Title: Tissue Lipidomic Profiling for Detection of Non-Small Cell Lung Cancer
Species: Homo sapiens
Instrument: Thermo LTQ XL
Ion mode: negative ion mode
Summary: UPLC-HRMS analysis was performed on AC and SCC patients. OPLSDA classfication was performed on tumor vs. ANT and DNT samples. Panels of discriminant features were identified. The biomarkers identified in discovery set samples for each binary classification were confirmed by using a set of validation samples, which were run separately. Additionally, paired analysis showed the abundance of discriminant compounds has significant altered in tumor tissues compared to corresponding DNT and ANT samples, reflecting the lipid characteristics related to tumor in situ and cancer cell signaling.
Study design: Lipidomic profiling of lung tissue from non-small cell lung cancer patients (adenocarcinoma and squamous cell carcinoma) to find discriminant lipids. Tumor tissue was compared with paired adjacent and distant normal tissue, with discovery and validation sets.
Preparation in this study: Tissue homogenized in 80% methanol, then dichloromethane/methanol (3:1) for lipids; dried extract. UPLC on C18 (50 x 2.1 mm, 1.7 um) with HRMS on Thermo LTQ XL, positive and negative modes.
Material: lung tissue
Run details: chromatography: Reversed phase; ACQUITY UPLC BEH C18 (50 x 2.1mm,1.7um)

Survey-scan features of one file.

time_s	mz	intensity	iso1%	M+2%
137	171.019	1.0e5	-	-
137	164.835	9.8e4	-	-
138	226.801	2.1e5	-	-
138	469.022	2.1e5	18	-
138	551.286	1.1e5	-	-
138	148.051	9.9e4	-	-
139	1076.597	1.0e5	-	-
140	832.536	2.1e5	47	-
140	163.907	1.0e5	-	-
141	577.376	3.5e5	31	-
141	551.360	2.8e5	35	11
141	130.040	1.5e5	-	-
141	772.514	1.3e5	-	-
144	144.027	7.9e4	-	-
145	141.020	9.1e4	-	-
145	573.453	7.7e4	44	-
146	226.978	7.7e4	-	-
146	891.525	7.5e4	78	-
147	495.316	3.7e5	32	-
148	467.321	7.5e5	32	-
148	858.552	1.6e5	50	-
148	900.565	1.1e5	67	-
148	649.400	9.0e4	-	-
150	661.400	3.1e5	38	-
150	582.415	1.4e5	41	-
150	821.438	1.3e5	41	-
151	446.332	2.6e5	23	-
151	472.347	1.5e5	33	-
151	923.507	1.2e5	-	-
152	492.347	7.7e5	25	6
152	299.919	9.9e4	-	-
152	772.375	9.1e4	40	-
153	456.106	5.4e5	-	-
153	580.363	4.1e5	-	-
153	518.362	1.6e5	30	-
153	606.379	1.2e5	-	-
153	873.515	1.0e5	66	-
154	673.400	8.4e4	-	-
156	581.371	8.0e5	40	9
156	491.321	6.7e5	33	-
156	296.068	3.8e5	-	-
157	197.963	3.6e5	-	-
157	897.515	8.9e4	47	-
158	634.447	1.3e5	45	-
159	899.530	1.1e5	-	-
162	509.331	8.7e5	40	-
162	607.386	7.9e5	39	9
162	443.248	4.0e5	34	12
162	559.217	3.6e5	34	-
162	649.286	1.6e5	45	-
162	659.379	8.3e4	-	-
162	1124.915	7.7e4	-	-
163	327.291	2.4e5	24	-
163	636.377	1.6e5	39	-
163	544.378	9.9e4	-	-
164	913.585	4.2e5	66	-
164	768.483	1.5e5	-	-
164	297.069	8.3e4	-	-
166	481.336	1.6e5	31	-
169	799.143	6.6e5	65	51
169	867.130	1.5e5	64	58
169	729.179	1.3e5	73	58
169	418.346	1.1e5	-	-
169	496.335	9.4e4	-	-
169	889.211	9.3e4	72	48
169	978.597	9.2e4	56	-
170	675.416	5.7e5	37	12
170	915.600	3.6e5	60	21
170	961.607	2.6e5	68	21
170	457.107	1.3e5	-	-
170	561.324	1.2e5	55	-
170	629.312	1.2e5	32	-
170	858.551	8.8e4	-	-
171	835.454	2.5e5	42	23
171	951.578	1.2e5	57	36
171	578.314	1.0e5	48	-
171	316.739	7.7e4	-	-
172	165.040	2.6e5	-	-
172	862.583	1.7e5	41	-
172	915.527	1.1e5	55	-
172	239.060	7.9e4	-	-
173	195.025	1.7e5	-	-
174	146.965	2.5e5	-	-
174	160.841	2.4e5	-	-
174	269.960	1.9e5	-	-
174	249.978	1.7e5	-	-
174	725.426	1.2e5	45	-
174	235.926	9.3e4	-	-
176	231.932	2.0e5	-	-
176	814.525	2.0e5	48	-
176	187.037	1.8e5	-	-
176	187.941	1.3e5	-	-
176	145.051	8.5e4	-	-
177	433.346	2.2e5	-	-
177	752.488	1.9e5	46	-
177	378.919	1.0e5	-	-
177	917.539	9.4e4	-	-
177	447.349	8.7e4	-	-
177	822.530	8.0e4	-	-
177	162.030	7.9e4	-	-
177	832.535	7.8e4	-	-
178	174.828	4.4e5	-	-
178	455.146	3.8e5	18	59
178	460.146	3.5e5	-	-
178	834.552	3.5e5	52	-
178	778.504	2.6e5	38	-
178	383.190	2.5e5	28	-
178	260.983	2.5e5	-	-
178	353.201	2.2e5	-	-
178	421.227	2.0e5	-	-
178	522.323	1.7e5	55	-
178	304.915	1.6e5	-	-
178	533.387	1.5e5	-	-
178	310.120	1.2e5	-	-
178	523.090	1.2e5	-	-
178	248.082	1.2e5	-	-
178	101.023	1.1e5	-	-
178	136.871	1.1e5	-	-
178	301.018	1.0e5	-	-
178	381.232	9.9e4	-	-
178	379.322	9.7e4	-	-
178	411.073	9.3e4	-	-
178	409.097	9.2e4	-	-
178	307.067	8.6e4	-	-
178	502.399	7.8e4	-	-
178	166.017	7.8e4	-	-
178	146.045	7.6e4	-	-
179	265.148	1.1e6	16	-
179	339.200	9.6e5	18	5
179	340.130	8.5e5	-	-
179	325.185	8.0e5	19	-
179	383.317	7.0e5	28	-
179	505.333	6.8e5	46	-
179	461.145	6.5e5	26	42
179	139.006	6.2e5	-	-
179	249.079	5.4e5	-	-
179	311.169	5.2e5	19	-
179	459.144	4.8e5	-	-
179	278.093	4.7e5	-	-
179	458.146	4.1e5	-	-
179	242.176	4.1e5	-	-
179	595.388	4.0e5	44	-
179	310.132	3.4e5	-	-
179	158.975	3.4e5	-	-
179	369.121	2.7e5	-	-
179	242.944	2.4e5	-	-
179	251.035	2.1e5	-	-
179	815.488	2.0e5	39	-
179	337.206	1.8e5	-	-
179	215.032	1.8e5	-	-
179	176.825	1.7e5	-	-
179	204.957	1.7e5	-	-
179	473.283	1.7e5	-	-
179	573.453	1.6e5	-	-
179	495.304	1.5e5	-	-
179	297.153	1.5e5	-	-
179	367.265	1.4e5	-	-
179	475.380	1.3e5	-	-
179	221.050	1.2e5	-	-
179	310.931	1.2e5	-	-
179	250.145	1.1e5	-	-
179	218.084	1.1e5	-	-
179	321.211	1.0e5	-	-
179	189.057	1.0e5	-	-
179	352.954	1.0e5	-	-
179	158.978	9.9e4	-	-
179	368.125	9.9e4	-	-
179	521.422	9.8e4	-	-
179	530.178	9.8e4	-	-
179	397.227	9.3e4	-	-
179	134.874	9.2e4	-	-
179	459.327	8.9e4	-	-
179	440.890	8.6e4	-	-
179	280.109	8.4e4	-	-
179	256.192	8.2e4	-	-
179	310.089	8.0e4	-	-
179	195.997	7.9e4	-	-
179	289.056	7.9e4	-	-
179	311.202	7.7e4	-	-
180	293.176	9.8e5	23	-
180	470.127	7.7e5	20	-
180	309.280	7.5e5	-	-
180	235.063	5.2e5	-	-
180	595.495	4.3e5	41	-
180	311.116	4.1e5	16	-
180	281.105	3.9e5	-	-
180	531.174	3.4e5	24	-
180	309.175	3.1e5	-	-
180	265.074	2.3e5	-	-
180	207.068	1.9e5	-	-
180	593.480	1.9e5	-	-
180	358.952	1.7e5	-	-
180	236.105	1.6e5	-	-
180	209.063	1.5e5	-	-
180	234.067	1.5e5	-	-
180	356.952	1.3e5	-	-
180	355.953	1.2e5	-	-
180	819.559	1.2e5	-	-
180	575.469	1.2e5	-	-
180	479.357	1.1e5	-	-
180	221.154	1.0e5	-	-
180	355.322	9.8e4	-	-
180	159.030	9.5e4	-	-
180	277.181	9.3e4	-	-
180	251.094	8.0e4	-	-
180	171.066	8.0e4	-	-
181	266.088	3.0e5	-	-
181	501.396	2.2e5	-	-
181	181.080	2.0e5	-	-
181	624.426	1.9e5	-	-
181	115.919	1.8e5	-	-
181	444.361	1.7e5	31	-
181	503.411	1.7e5	-	-
181	475.256	1.7e5	-	-
181	755.507	1.5e5	-	-
181	122.035	1.5e5	-	-
181	163.025	1.0e5	-	-
181	195.050	8.8e4	-	-
181	301.085	8.5e4	-	-
183	796.515	2.6e5	54	-
183	146.035	1.8e5	-	-
183	154.973	1.5e5	-	-
183	152.977	1.3e5	-	-
183	248.850	1.3e5	-	-
183	108.019	9.3e4	-	-
184	689.432	2.7e5	45	-
184	849.469	1.4e5	-	-
185	754.504	3.5e5	-	-
185	146.965	2.3e5	-	-
185	878.578	1.4e5	-	-
186	605.407	6.8e5	39	11
186	224.803	3.1e5	-	-
186	816.541	2.2e5	61	-
186	246.853	7.7e4	-	-
187	862.582	2.0e5	46	-
187	226.978	9.5e4	-	-
188	495.352	2.7e5	34	-
188	490.358	9.5e4	-	-
188	840.540	9.3e4	55	-
190	842.557	3.0e5	44	-
190	858.552	1.5e5	45	-
192	768.483	1.1e5	-	-
192	562.389	1.1e5	44	-
192	603.431	8.7e4	-	-
193	593.407	4.8e5	34	9
193	536.373	4.4e5	28	-
193	818.556	2.8e5	39	-
193	583.378	1.9e5	34	37
195	865.504	8.1e5	55	21
195	791.489	2.5e5	56	-
195	794.499	9.1e4	41	-
197	197.963	3.3e5	-	-
198	256.955	1.6e5	-	-
198	844.571	1.5e5	60	-
198	756.518	1.5e5	43	-
199	700.909	8.0e4	-	-
200	860.567	2.3e5	55	-
200	772.515	1.3e5	48	-
200	899.531	1.2e5	-	-
200	461.364	9.2e4	-	-
201	432.361	8.2e5	35	6
201	767.488	5.6e5	47	14
201	691.504	3.4e5	41	11
201	546.354	3.0e5	31	-
201	816.541	2.2e5	55	-
201	755.508	1.9e5	-	-
201	579.391	1.2e5	-	-
201	145.051	8.6e4	-	-
204	623.418	3.1e5	42	-
204	691.405	1.1e5	52	-
204	144.027	7.8e4	-	-
205	778.504	1.8e5	60	-
205	479.357	1.0e5	35	-
206	780.520	3.8e5	48	-
206	760.493	1.0e5	51	-
206	802.525	8.0e4	-	-
207	841.504	1.0e6	53	-
207	717.520	8.1e5	46	12
207	694.468	3.0e5	37	-
207	917.541	1.1e5	58	-
208	886.583	1.2e5	62	30
208	755.099	9.0e4	62	-
210	636.462	3.0e5	37	-
210	901.546	2.5e5	48	13
210	867.519	1.7e5	58	-
210	607.423	1.0e5	35	-
210	720.483	9.1e4	-	-
210	915.525	8.7e4	64	-
211	474.363	6.4e5	26	-
211	610.446	2.4e5	39	-
211	107.024	1.9e5	-	-
212	146.024	5.9e5	-	-
213	546.394	2.8e5	39	-
213	608.395	2.1e5	41	-
213	879.505	1.1e5	62	-
213	826.524	7.9e4	56	-
214	520.378	3.1e5	36	-
214	885.491	1.4e5	56	-
215	705.421	1.7e5	36	-
217	754.504	5.8e5	43	-
217	637.433	3.4e5	44	-
217	798.530	2.0e5	53	-
218	736.494	4.8e5	44	-
218	842.556	1.4e5	-	-
219	738.509	6.7e5	37	15
220	1123.677	1.3e5	81	-
220	836.567	1.2e5	-	-
221	381.338	3.3e5	32	-
221	762.509	3.0e5	62	-
221	779.557	1.9e5	40	-
221	163.003	1.1e5	-	-
223	873.161	8.4e5	78	58
223	355.322	5.1e5	23	-
223	764.525	4.2e5	46	-
223	792.495	2.2e5	-	-
223	818.555	1.9e5	-	-
223	929.520	1.4e5	52	-
223	149.009	1.2e5	-	-
223	963.230	1.2e5	-	-
223	820.571	1.1e5	54	-
224	743.488	8.9e5	48	13
224	803.198	6.4e5	70	52
224	239.060	5.9e5	-	-
224	146.024	5.6e5	-	-
224	165.040	4.5e5	-	-
224	223.028	3.8e5	-	-
224	313.079	1.3e5	-	-
224	886.583	9.9e4	-	-
224	240.059	7.9e4	-	-
225	923.507	3.8e5	48	18
225	141.020	1.2e5	-	-
226	867.520	7.6e5	55	21
226	854.499	2.5e5	-	-
226	753.457	2.3e5	38	-
226	493.373	1.5e5	29	-
226	861.491	1.4e5	58	-
226	483.279	1.3e5	-	-
226	1135.621	1.1e5	67	-
226	856.506	9.2e4	-	-
226	819.559	8.6e4	-	-
226	604.463	8.5e4	-	-
227	843.520	2.8e5	53	-
227	655.423	2.3e5	54	-
227	1149.693	1.6e5	72	35
227	144.056	1.1e5	-	-
227	136.051	8.8e4	-	-
228	705.520	3.4e5	42	-
228	621.439	1.9e5	45	-
228	139.006	1.2e5	-	-
228	752.489	1.1e5	45	-
228	611.409	7.6e4	32	-
230	819.520	5.4e5	51	15
230	862.583	3.5e5	52	17
230	142.040	1.2e5	-	-
232	681.381	9.2e4	-	-
233	763.562	6.2e5	46	14
233	146.024	6.0e5	-	-
233	846.588	2.7e5	48	-
233	767.488	1.9e5	54	-
233	872.545	1.6e5	50	-
233	776.500	1.5e5	42	-
233	532.926	1.3e5	-	-
233	858.552	1.2e5	-	-
233	664.478	8.6e4	-	-
234	523.365	1.2e5	-	-
234	596.490	8.7e4	-	-
234	899.461	8.2e4	-	-
235	1111.621	5.2e5	61	26
235	837.491	4.4e5	47	-
235	469.022	2.9e5	-	-
235	905.479	1.5e5	47	-
235	792.494	1.0e5	-	-
235	854.482	7.8e4	-	-
237	731.536	2.0e5	32	-
237	844.572	1.8e5	53	-
237	307.934	7.8e4	-	-
237	144.991	7.6e4	-	-
238	678.474	7.8e4	-	-
239	843.520	7.7e5	51	17
239	652.457	4.1e5	32	-
239	574.452	2.5e5	27	-
239	886.583	1.7e5	49	-
239	868.572	1.2e5	64	-
239	922.562	1.1e5	-	-
240	855.505	2.7e5	-	-
240	870.588	2.1e5	43	-
240	605.447	1.5e5	-	-
240	842.556	1.2e5	-	-
240	631.463	1.1e5	39	-
240	805.488	9.4e4	-	-
242	146.024	5.6e5	11	-
242	869.536	4.0e5	55	18
242	830.499	2.4e5	-	-
242	735.531	1.8e5	44	-
242	903.465	1.5e5	114	-
242	746.498	1.1e5	-	-
242	756.520	1.1e5	46	-
242	901.545	8.7e4	55	-
242	887.651	8.6e4	39	-
244	848.546	7.3e5	61	16
